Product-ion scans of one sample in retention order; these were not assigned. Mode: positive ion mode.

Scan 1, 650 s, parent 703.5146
m/z  Abundance
304.1426  9
322.1532  10
350.1490  12
434.2873  7
461.2477  8
462.2799  10
479.2587  42
480.2590  8
591.3862  162
592.3907  54
593.3957  8
703.5144  1000

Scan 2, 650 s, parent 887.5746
m/z  Abundance
531.2371  106
532.2413  46
549.2474  81
559.2303  93
591.2599  1000
592.2630  410
593.2666  92
608.2629  151
609.2705  502
610.2742  197
611.2787  44
869.5607  122
870.5651  67
887.5729  277

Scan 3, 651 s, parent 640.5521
m/z  Abundance
84.9939  184
99.0132  37
144.0760  42
151.1230  34
177.1387  84
193.1373  57
195.1534  61
267.2534  38
285.2694  43
295.1769  83
297.1939  250
353.2016  158
354.2053  64
356.2674  37
637.4827  750
638.4879  447
638.5348  444
640.5508  1000

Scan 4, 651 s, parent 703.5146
m/z  Abundance
286.1307  8
304.1427  10
322.1537  15
350.1479  11
434.2832  8
461.2458  6
462.2775  9
479.2576  45
480.2630  10
591.3860  160
592.3912  58
593.3890  12
701.5278  8
703.5141  1000

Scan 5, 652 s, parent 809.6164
m/z  Abundance
527.3510  11
807.6163  8
809.6164  1000

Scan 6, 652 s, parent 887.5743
m/z  Abundance
531.2369  109
549.2472  86
559.2330  75
591.2604  1000
592.2642  409
593.2680  117
608.2613  128
609.2712  513
610.2740  185
869.5645  119
870.5630  43
887.5745  245

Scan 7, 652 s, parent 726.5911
m/z  Abundance
104.0745  181
132.0770  112
163.0524  178
181.0273  458
207.0438  134
209.0620  198
235.0431  159
253.0539  1000
254.0592  162
271.0681  156
309.1161  204
317.1680  114
327.1326  190
381.2278  105
428.3676  195
439.2648  123
685.4354  236
686.4333  125
711.5539  130
723.5618  750
724.5730  306
726.5839  297

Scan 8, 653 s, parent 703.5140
m/z  Abundance
97.0688  8
479.2583  42
480.2560  9
535.3202  7
591.3864  179
592.3907  55
593.3928  12
647.4478  7
701.5320  10
701.5678  9
703.5146  1000

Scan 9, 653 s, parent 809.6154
m/z  Abundance
527.3529  11
583.2533  10
806.6103  7
807.6134  10
809.6154  1000

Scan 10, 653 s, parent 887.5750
m/z  Abundance
531.2388  122
532.2368  48
548.2430  41
549.2466  79
559.2308  70
591.2591  1000
592.2621  400
593.2679  89
608.2635  122
609.2700  457
610.2752  188
869.5632  109
870.5662  59
887.5739  259

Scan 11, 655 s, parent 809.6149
m/z  Abundance
184.0532  12
184.1105  8
387.2385  7
527.3617  12
528.3637  6
555.2162  11
583.2537  16
671.5578  6
806.5961  7
806.6589  7
806.7230  9
807.6106  16
809.6159  1000

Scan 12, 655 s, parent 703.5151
m/z  Abundance
97.0675  31
147.0907  21
149.1039  18
159.0907  18
161.1066  21
201.1405  23
203.1628  25
255.1939  37
293.0862  48
311.2585  39
409.3752  20
416.2562  73
417.2530  35
479.2553  45
551.3337  21
591.3885  143
592.3895  56
593.3802  17
700.5839  20
701.4823  66
701.5565  82
703.5142  1000

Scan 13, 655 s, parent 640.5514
m/z  Abundance
84.9933  148
99.0102  26
109.0709  21
111.0878  31
112.0446  21
133.0746  21
135.0885  21
144.0750  39
177.1436  31
193.1361  34
195.1548  62
267.2541  40
295.1765  72
296.1861  21
297.1935  214
298.1949  24
353.1974  47
574.5146  21
583.4680  23
637.4763  129
638.5339  344
640.5532  1000

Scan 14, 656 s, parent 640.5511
m/z  Abundance
81.0340  28
84.9935  181
93.0366  31
99.0120  45
109.0709  52
121.0698  33
144.0751  39
151.1210  28
177.1401  47
193.1382  32
195.1534  87
207.1524  27
285.2619  51
295.1767  96
297.1925  161
298.1963  51
353.1964  59
383.3549  28
637.4811  232
638.4854  116
638.5350  349
640.5500  1000

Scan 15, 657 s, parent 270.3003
m/z  Abundance
85.0660  25
102.0960  49
105.0368  36
107.0536  28
136.0586  25
156.0656  24
184.1815  27
186.2003  432
226.1001  22
226.2362  127
268.2488  32
270.3006  1000

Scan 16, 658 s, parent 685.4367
m/z  Abundance
682.5974  8
685.4371  1000

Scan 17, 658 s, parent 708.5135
m/z  Abundance
439.1976  175
440.2025  42
495.2629  826
496.2647  294
497.2693  52
551.3268  1000
552.3298  362
553.3322  80
607.3907  954
608.3939  445
609.3961  91
663.4532  735
664.4570  371
665.4631  67

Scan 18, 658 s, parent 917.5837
m/z  Abundance
503.2422  79
504.2416  35
521.2497  68
552.2693  130
553.2714  40
565.2435  135
579.2584  333
580.2629  179
581.2706  49
606.2483  59
607.2527  260
608.2582  117
639.2813  711
640.2849  283
641.2856  57
799.5552  100
800.5610  55
858.5658  56
885.5566  455
886.5588  313
887.5637  80
917.5830  1000

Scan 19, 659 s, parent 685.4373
m/z  Abundance
685.4372  1000

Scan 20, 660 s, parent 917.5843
m/z  Abundance
251.1127  43
254.2312  67
503.2401  42
552.2827  71
565.2390  54
566.2571  53
579.2602  212
580.2703  157
593.2361  116
607.2493  229
608.2537  124
639.2805  610
640.2852  210
641.2930  57
643.2828  108
685.4338  127
686.4401  53
843.5407  58
885.5595  270
886.5598  118
915.6806  50
917.5814  1000

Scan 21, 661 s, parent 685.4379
m/z  Abundance
685.4374  1000

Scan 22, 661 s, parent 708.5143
m/z  Abundance
439.1977  159
440.2036  40
495.2624  823
496.2658  286
497.2685  49
551.3268  1000
552.3307  359
553.3336  68
607.3914  925
608.3950  424
609.3970  83
663.4548  715
664.4579  342
665.4609  75

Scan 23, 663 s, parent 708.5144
m/z  Abundance
439.1949  160
495.2627  769
496.2649  298
497.2715  60
551.3270  1000
552.3306  302
553.3337  94
607.3918  821
608.3942  353
609.4031  63
663.4554  625
664.4585  270
665.4607  47

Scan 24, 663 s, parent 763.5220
m/z  Abundance
95.0547  47
101.0385  1000
102.0418  89
102.0951  70
146.9556  49
184.0474  46
196.0747  128
377.2234  219
378.2232  179
383.3639  57
583.5125  43
707.4950  53
759.5974  136
760.5918  540
760.6435  544
761.6007  210
761.6472  371

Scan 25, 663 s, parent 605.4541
m/z  Abundance
95.0518  17
159.0913  16
187.1273  17
238.1230  35
321.1699  31
323.1892  14
325.1998  12
328.3430  12
348.2527  12
352.2514  14
352.3848  15
353.2377  16
602.4709  22
602.5355  26
603.4067  53
603.4596  30
603.5611  14
605.4537  1000

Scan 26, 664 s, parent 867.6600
m/z  Abundance
203.0445  11
585.3998  10
591.2600  217
592.2651  85
593.2669  9
796.5191  15
797.5304  17
811.4619  11
865.6147  15
867.6591  1000

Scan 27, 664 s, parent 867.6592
m/z  Abundance
585.3976  10
591.2598  177
592.2626  46
593.2666  15
796.5251  17
797.5302  17
865.6692  11
867.6584  1000

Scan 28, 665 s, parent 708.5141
m/z  Abundance
439.1975  129
440.1987  67
495.2632  889
496.2673  369
497.2701  61
551.3276  1000
552.3317  378
553.3348  70
607.3915  949
608.3940  499
609.3991  71
639.4950  126
663.4557  710
664.4565  261
665.4606  76
705.5453  51
706.5696  44
708.5119  42

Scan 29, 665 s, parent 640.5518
m/z  Abundance
84.9931  100
95.0523  57
107.0532  29
111.0803  28
121.0698  41
123.0882  29
177.1405  70
178.1470  23
195.1546  62
267.2545  25
285.2633  58
295.1773  73
297.1923  187
298.1979  36
299.2905  26
309.3110  33
310.3009  128
327.3301  26
355.2158  42
637.4987  28
638.5352  330
640.5517  1000

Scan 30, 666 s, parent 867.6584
m/z  Abundance
585.3938  7
591.2584  11
592.2552  8
765.5407  5
796.5295  25
797.5208  8
865.6158  7
865.6600  8
865.7292  6
867.6584  1000

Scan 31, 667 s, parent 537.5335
m/z  Abundance
281.2820  171
282.2654  1000
283.2693  193
299.2924  207

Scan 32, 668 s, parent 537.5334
m/z  Abundance
281.2823  162
282.2656  1000
283.2695  196
299.2932  177
300.2968  48

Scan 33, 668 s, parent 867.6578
m/z  Abundance
307.0674  12
341.1945  14
403.2652  12
549.4164  12
587.5510  13
591.2620  27
592.2617  24
593.2737  37
765.6000  12
796.5228  51
797.5238  25
811.4563  11
849.6472  12
864.6392  23
865.6309  36
865.6873  20
867.6576  1000

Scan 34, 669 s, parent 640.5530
m/z  Abundance
84.9930  140
95.0518  34
107.0526  21
109.0686  30
117.0251  25
123.0884  34
144.0767  27
177.1422  47
195.1517  64
267.2538  46
285.2620  25
295.1774  39
296.1791  20
297.1936  285
298.1991  36
310.2971  54
311.3050  29
327.3252  27
356.2721  21
637.5048  36
638.5372  309
640.5508  1000

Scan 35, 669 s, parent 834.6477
m/z  Abundance
831.6301  6
834.6472  1000

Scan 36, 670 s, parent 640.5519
m/z  Abundance
84.9932  151
85.9974  24
95.0522  46
97.0676  25
99.0114  40
109.0698  29
117.0250  28
121.0718  25
144.0745  34
177.1417  70
178.1454  29
193.1382  23
195.1548  59
295.1799  95
297.1935  236
298.1939  58
309.3127  20
310.2947  50
327.3256  22
356.2667  25
638.5359  311
640.5511  1000

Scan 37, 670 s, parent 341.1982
m/z  Abundance
133.0710  53
170.0823  57
296.3152  60
339.1900  105
341.1976  1000

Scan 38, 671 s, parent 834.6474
m/z  Abundance
496.3203  8
834.6473  1000

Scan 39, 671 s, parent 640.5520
m/z  Abundance
84.9939  144
95.0510  35
99.0108  27
109.0730  22
111.0854  20
144.0757  19
175.1249  21
177.1413  42
178.1469  24
193.1391  38
195.1531  57
267.2589  24
285.2675  40
295.1775  78
297.1915  218
298.1971  34
310.2951  26
327.3301  26
637.5189  48
637.6195  20
638.5347  293
640.5507  1000

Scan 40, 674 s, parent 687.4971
m/z  Abundance
279.1069  1000
280.1103  99
565.4597  45
685.4374  383
687.4985  993

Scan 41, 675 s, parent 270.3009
m/z  Abundance
83.0504  38
91.0218  43
93.0373  29
102.0968  43
105.0374  51
107.0554  69
121.0737  48
128.1147  29
131.0585  63
133.0700  33
143.0582  62
144.0665  37
145.0752  106
148.0649  33
157.0768  48
173.1091  31
186.1999  430
226.2323  81
227.2393  34
254.2324  31
268.2485  33
270.3012  1000

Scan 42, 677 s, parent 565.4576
m/z  Abundance
107.0540  20
121.0710  18
133.0746  12
135.0882  15
147.0911  11
149.1058  18
159.0932  14
161.1073  12
252.2535  23
264.2532  266
265.2574  47
282.2654  60
283.2659  11
284.2808  12
309.2082  39
565.4576  1000

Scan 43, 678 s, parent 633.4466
m/z  Abundance
565.4573  1000
566.4623  465
567.4654  104

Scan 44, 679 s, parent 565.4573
m/z  Abundance
107.0537  29
109.0732  23
121.0697  19
149.1066  33
161.0701  23
171.0941  47
226.9358  29
252.2547  107
264.2524  371
265.2567  85
267.2473  21
282.2654  60
284.2804  47
303.1423  23
309.2043  161
310.2982  23
530.5453  21
562.4376  23
562.5206  18
563.3804  23
563.4503  122
565.4572  1000

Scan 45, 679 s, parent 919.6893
m/z  Abundance
157.0940  7
310.2722  12
351.0956  17
551.2602  10
583.2197  10
621.2725  20
622.2723  15
623.2391  9
625.2203  65
626.2226  17
627.2167  22
639.2792  18
642.2291  18
643.2342  94
644.2347  32
645.2301  21
646.2417  11
746.4988  9
903.5271  13
916.7096  9
917.6400  74
919.6882  1000

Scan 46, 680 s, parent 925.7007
m/z  Abundance
331.2497  9
355.1788  10
597.4489  13
625.2241  50
626.2250  39
627.2194  58
628.2294  26
642.2130  10
643.2317  45
644.2325  67
645.2309  70
646.2255  21
647.2294  11
819.1948  9
878.6065  10
921.6977  72
922.5402  28
922.6903  45
923.5274  24
923.6909  27
923.7678  12
925.7011  1000

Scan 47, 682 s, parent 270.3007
m/z  Abundance
83.0506  38
102.0938  48
147.0909  28
184.1813  28
186.2014  221
187.2045  40
226.2355  61
227.2415  40
270.2997  1000

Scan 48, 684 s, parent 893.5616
m/z  Abundance
539.2399  1000
540.2439  372
541.2460  78
615.2588  206
616.2587  78
893.5603  243

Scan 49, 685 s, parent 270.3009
m/z  Abundance
79.0190  26
85.0661  22
97.0702  23
102.0969  29
122.0695  20
186.1998  324
187.2020  48
226.2386  165
227.2367  49
268.2485  41
270.3009  1000

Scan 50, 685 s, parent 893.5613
m/z  Abundance
539.2397  1000
540.2433  378
541.2446  79
615.2577  184
616.2617  76
893.5617  275

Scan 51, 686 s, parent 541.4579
m/z  Abundance
110.0304  11
138.0335  13
165.0614  14
195.0761  16
235.1102  11
256.2501  17
264.2524  21
282.2715  16
283.2658  18
285.2838  12
300.2936  13
300.3159  31
499.2684  26
538.6221  12
539.4431  15
541.4572  1000

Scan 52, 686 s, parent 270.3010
m/z  Abundance
83.0491  29
86.0637  25
97.0661  25
98.0643  27
100.0785  23
102.0956  70
114.0941  20
184.1865  72
186.2004  405
187.2101  33
204.0394  20
226.2353  112
227.2337  44
268.2483  49
270.3009  1000

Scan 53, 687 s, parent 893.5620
m/z  Abundance
539.2401  1000
540.2429  381
541.2455  56
615.2568  195
616.2579  80
893.5595  306

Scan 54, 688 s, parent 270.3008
m/z  Abundance
85.0663  23
97.0697  29
102.0951  36
109.0696  21
112.0866  19
175.0944  21
184.1859  29
186.2001  310
187.2007  31
226.2318  130
227.2359  41
230.1207  25
230.2329  21
268.2462  18
270.3007  1000

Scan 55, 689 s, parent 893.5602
m/z  Abundance
539.2395  1000
540.2426  350
541.2449  59
615.2581  226
616.2613  81
893.5600  281

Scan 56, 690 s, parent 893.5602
m/z  Abundance
539.2395  1000
540.2415  364
541.2457  70
615.2566  196
616.2586  79
893.5602  288

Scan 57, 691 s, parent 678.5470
m/z  Abundance
121.0722  25
331.2510  152
332.2551  34
333.2718  24
358.2991  187
359.3021  54
360.3165  36
383.3557  30
422.3002  563
423.3043  128
424.3108  48
614.5500  217
615.5533  94
616.5512  39
618.4736  24
675.5121  60
675.5852  86
676.5049  28
676.5524  45
678.5475  1000

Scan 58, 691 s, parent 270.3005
m/z  Abundance
85.0685  18
95.0541  19
97.0643  23
102.0941  20
112.0934  28
184.1825  29
186.1011  18
186.2000  178
187.2038  38
226.2340  147
227.2353  22
228.1093  20
270.3013  1000

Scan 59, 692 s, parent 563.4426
m/z  Abundance
93.0369  27
107.0521  16
133.0733  40
135.0843  16
149.0712  24
149.1089  23
159.0917  21
163.0882  12
175.0920  15
187.1278  14
199.1248  14
227.1573  16
264.2528  14
282.2689  13
307.1914  79
308.1915  38
309.2094  32
560.1257  16
560.5200  122
561.3939  16
561.5190  52
563.4413  1000

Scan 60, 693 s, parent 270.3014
m/z  Abundance
85.0677  24
135.0857  17
184.1844  28
185.0858  22
186.1982  341
187.2036  34
226.2333  209
227.2390  39
238.1102  19
256.2512  19
268.2426  19
270.3012  1000

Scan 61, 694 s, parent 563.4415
m/z  Abundance
107.0559  21
119.0539  12
121.0718  11
131.0572  11
133.0746  27
135.0904  11
145.0754  18
147.0929  12
149.0685  24
161.0741  11
161.1123  11
163.0860  25
173.1100  15
187.1273  11
197.1100  11
282.2648  12
304.2525  10
307.1906  69
309.2029  13
560.5153  57
561.5184  21
563.4408  1000

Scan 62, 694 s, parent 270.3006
m/z  Abundance
69.0318  29
95.0538  27
102.0971  27
121.0732  25
125.1030  31
133.0704  27
184.1831  26
186.1988  410
187.2055  24
204.0397  29
226.2322  149
268.2480  64
270.3001  1000

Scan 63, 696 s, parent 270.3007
m/z  Abundance
83.0498  37
85.0659  26
102.0956  71
184.1825  53
186.2003  325
187.2034  48
226.2315  131
268.2446  36
270.3005  1000

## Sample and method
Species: Sarcophyton glaucum
Mass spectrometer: maXis
Method: C18 reverse phase, ESI positive, maXis
Extract: dichloromethane-methanol (1:1)
Setting: Neco Channel
Strain: S. glaucum clade D
Material: soft coral crude extract
Latitude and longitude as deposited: 7.21 N, 134.38 E
Dataset: Sarcophyton coral samples from Palau
Keywords: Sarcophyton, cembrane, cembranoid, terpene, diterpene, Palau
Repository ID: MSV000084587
